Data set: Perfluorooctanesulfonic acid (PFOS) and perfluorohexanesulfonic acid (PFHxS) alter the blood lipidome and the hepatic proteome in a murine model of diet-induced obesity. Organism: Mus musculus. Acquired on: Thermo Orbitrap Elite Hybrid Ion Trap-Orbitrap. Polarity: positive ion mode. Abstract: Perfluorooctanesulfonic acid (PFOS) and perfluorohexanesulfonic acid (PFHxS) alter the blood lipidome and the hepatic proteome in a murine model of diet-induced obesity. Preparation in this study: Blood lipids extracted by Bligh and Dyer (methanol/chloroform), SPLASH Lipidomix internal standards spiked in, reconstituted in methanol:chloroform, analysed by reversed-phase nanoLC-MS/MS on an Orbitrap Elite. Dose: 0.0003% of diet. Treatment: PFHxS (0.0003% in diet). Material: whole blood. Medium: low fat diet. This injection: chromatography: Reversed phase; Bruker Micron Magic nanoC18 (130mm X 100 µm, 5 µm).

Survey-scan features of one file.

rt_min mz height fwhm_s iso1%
2.56 360.175 4.2e3 18 -
2.64 407.189 4.1e3 22 -
2.64 374.900 2.3e3 18 -
2.64 424.306 2.0e3 18 -
2.64 360.942 1.9e3 18 -
2.64 611.354 1.7e3 18 -
2.64 542.806 1.5e3 20 -
2.71 414.270 8.3e3 30 17
2.71 376.945 7.8e3 25 -
2.71 363.162 5.6e3 22 -
2.71 366.109 5.6e3 22 -
2.71 360.884 3.1e3 18 -
2.71 442.871 2.9e3 22 -
2.71 456.886 2.5e3 20 -
2.71 382.904 2.5e3 20 -
2.71 391.960 2.0e3 18 -
2.71 528.904 2.0e3 17 -
2.71 396.920 2.0e3 20 -
2.71 469.328 1.9e3 18 -
2.71 486.968 1.9e3 16 -
2.71 378.895 1.8e3 19 -
2.71 495.241 1.8e3 20 -
2.71 370.925 1.8e3 16 -
2.71 486.361 1.8e3 16 -
2.71 482.953 1.7e3 16 -
2.71 356.909 1.6e3 16 -
2.71 442.300 1.5e3 16 -
2.71 350.892 1.5e3 16 -
2.71 421.329 1.4e3 16 -
2.71 484.919 1.3e3 20 -
2.71 496.969 1.2e3 16 -
2.71 350.987 1.0e3 20 -
2.79 541.120 9.1e3 44 -
2.79 391.016 7.1e3 24 -
2.79 469.098 5.7e3 37 -
2.79 362.930 4.5e3 16 -
2.79 376.899 3.4e3 13 -
2.79 370.882 3.2e3 11 -
2.79 428.930 3.0e3 16 -
2.79 368.888 2.9e3 25 -
2.79 400.935 2.9e3 22 -
2.79 428.855 2.6e3 24 -
2.79 506.832 2.4e3 25 -
2.79 395.080 2.3e3 20 -
2.79 454.923 2.3e3 17 -
2.79 534.863 2.3e3 17 -
2.79 520.935 2.2e3 13 -
2.79 520.848 2.1e3 24 -
2.79 468.938 2.0e3 16 -
2.79 514.889 2.0e3 17 -
2.79 350.863 1.8e3 21 -
2.79 384.912 1.8e3 14 -
2.79 358.990 1.7e3 16 -
2.79 440.907 1.6e3 20 -
2.79 398.928 1.6e3 11 -
2.79 500.874 1.5e3 19 -
2.79 606.882 1.5e3 22 -
2.79 580.814 1.4e3 19 -
2.79 588.872 1.1e3 16 -
2.79 592.867 1.1e3 19 -
2.79 481.154 1.0e3 11 -
2.87 532.900 1.3e3 16 -
2.87 552.784 1.0e3 15 -
2.87 356.881 9.9e2 21 -
2.87 538.940 8.0e2 10 -
2.90 536.911 1.4e3 16 -
2.90 452.881 8.5e2 10 -
2.90 666.849 8.2e2 15 -
2.90 434.870 7.2e2 7 -
2.93 377.000 1.1e3 24 -
2.93 546.825 9.7e2 16 -
2.93 368.901 8.3e2 10 -
2.93 582.916 6.7e2 7 -
2.93 428.868 6.5e2 10 -
2.95 490.853 1.8e3 24 32
2.95 560.872 1.7e3 15 -
2.95 504.868 1.6e3 16 -
2.95 354.885 1.3e3 12 -
2.95 438.975 1.2e3 21 -
2.95 486.858 1.2e3 27 -
2.95 470.886 1.1e3 10 -
2.95 550.820 1.1e3 25 -
2.95 414.852 1.1e3 10 -
2.95 492.884 1.0e3 11 -
2.95 781.188 7.2e2 15 -
2.98 1072.307 1.3e4 10 95
2.98 1220.344 8.5e3 10 106
2.98 1146.325 8.0e3 11 111
2.98 998.288 7.4e3 10 76
2.98 924.269 5.5e3 10 76
2.98 839.175 2.8e3 11 54
2.98 1077.262 2.4e3 8 81
2.98 1294.363 2.3e3 11 115
2.98 776.232 2.2e3 18 71
2.98 613.181 2.2e3 41 -
2.98 857.204 1.8e3 24 64
2.98 909.239 1.7e3 10 -
2.98 424.897 1.6e3 24 -
2.98 492.817 1.5e3 33 -
2.98 1004.245 1.4e3 8 58
2.98 564.836 1.3e3 21 -
2.98 908.239 1.3e3 11 -
2.98 1003.244 1.3e3 15 -
2.98 584.127 1.2e3 12 60
2.98 472.843 1.2e3 21 -
2.98 621.136 1.2e3 15 102
2.98 1152.282 1.2e3 19 75
2.98 702.214 1.1e3 8 -
2.98 1226.302 1.1e3 24 99
2.98 354.872 8.6e2 31 -
2.98 762.198 8.5e2 10 -
2.98 1225.301 8.5e2 21 -
2.98 1056.275 7.7e2 12 -
2.98 929.225 7.6e2 14 -
2.98 526.991 7.4e2 13 -
2.98 452.870 7.4e2 27 -
2.98 566.889 6.9e2 14 -
2.98 544.118 6.7e2 19 -
2.98 799.183 6.4e2 11 -
3.04 430.914 2.8e3 18 -
3.04 1054.297 1.4e3 17 101
3.04 547.118 8.1e2 16 -
3.04 1086.323 7.7e2 14 -
3.04 1369.384 6.5e2 11 -
3.06 696.846 1.3e3 8 -
3.09 684.203 5.6e3 40 55
3.09 412.876 1.6e3 25 -
3.09 624.236 1.1e3 17 -
3.09 555.173 6.5e2 20 -
3.11 542.120 3.5e3 44 -
3.11 615.139 2.4e3 35 64
3.11 414.840 1.9e3 35 -
3.11 758.222 1.6e3 32 70
3.11 431.092 1.3e3 46 -
3.11 601.088 1.3e3 24 40
3.11 391.284 1.2e3 17 -
3.11 596.133 1.0e3 24 -
3.11 550.217 9.1e2 19 -
3.11 372.883 8.2e2 30 -
3.14 356.073 2.7e3 88 -
3.14 527.069 1.9e3 40 47
3.14 465.143 9.0e2 16 -
3.14 614.179 8.8e2 25 -
3.19 982.278 9.0e2 17 -
3.19 522.114 7.9e2 12 -
3.21 980.277 1.2e3 19 -
3.21 507.102 9.2e2 33 -
3.21 617.137 6.8e2 17 -
3.24 463.146 4.4e3 21 -
3.24 464.143 3.2e3 22 -
3.24 689.159 8.2e2 22 -
3.24 760.220 7.2e2 22 53
3.26 357.049 1.1e3 86 -
3.26 565.071 9.1e2 70 -
3.30 431.066 4.1e3 8 16
3.30 467.043 3.1e3 6 -
3.30 651.145 1.9e3 45 42
3.30 447.100 1.7e3 39 38
3.30 579.123 1.6e3 85 -
3.30 653.124 1.1e3 33 -
3.30 607.210 9.0e2 16 -
3.30 362.025 7.4e2 36 -
3.32 669.173 1.4e3 34 56
3.32 362.986 9.0e2 7 -
3.36 963.251 4.9e3 15 89
3.36 889.233 3.3e3 15 74
3.36 741.195 2.2e3 21 72
3.36 1259.326 1.6e3 12 98
3.36 725.164 7.4e2 18 -
3.36 1335.345 6.6e2 9 -
3.36 443.141 6.4e2 36 -
3.39 1037.270 9.7e3 12 87
3.39 815.214 8.1e3 13 67
3.39 1111.289 6.3e3 12 90
3.39 1185.307 5.4e3 17 111
3.39 1261.326 2.1e3 13 88
3.39 523.133 1.1e3 81 -
3.39 799.183 9.9e2 28 -
3.39 654.125 7.2e2 72 -
3.39 595.137 6.9e2 10 -
3.41 378.939 1.0e3 9 -
3.44 400.968 1.2e3 8 -
3.48 430.888 6.1e3 17 -
3.48 432.885 5.1e3 6 -
3.48 393.083 3.1e3 11 22
3.48 428.891 2.9e3 17 -
3.48 434.882 1.9e3 18 -
3.48 759.223 6.8e2 8 -
3.52 543.117 1.2e3 11 -
3.52 1054.296 8.9e2 11 -
3.52 1294.364 8.2e2 6 90
3.54 447.123 2.6e3 79 -
3.57 581.102 1.4e3 90 -
3.57 596.155 1.1e3 69 -
3.57 459.172 7.5e2 85 -
3.57 590.843 6.8e2 6 -
3.57 374.102 6.7e2 12 -
3.59 382.837 6.7e3 9 -
3.59 377.882 3.4e3 7 -
3.59 491.814 3.2e3 9 -
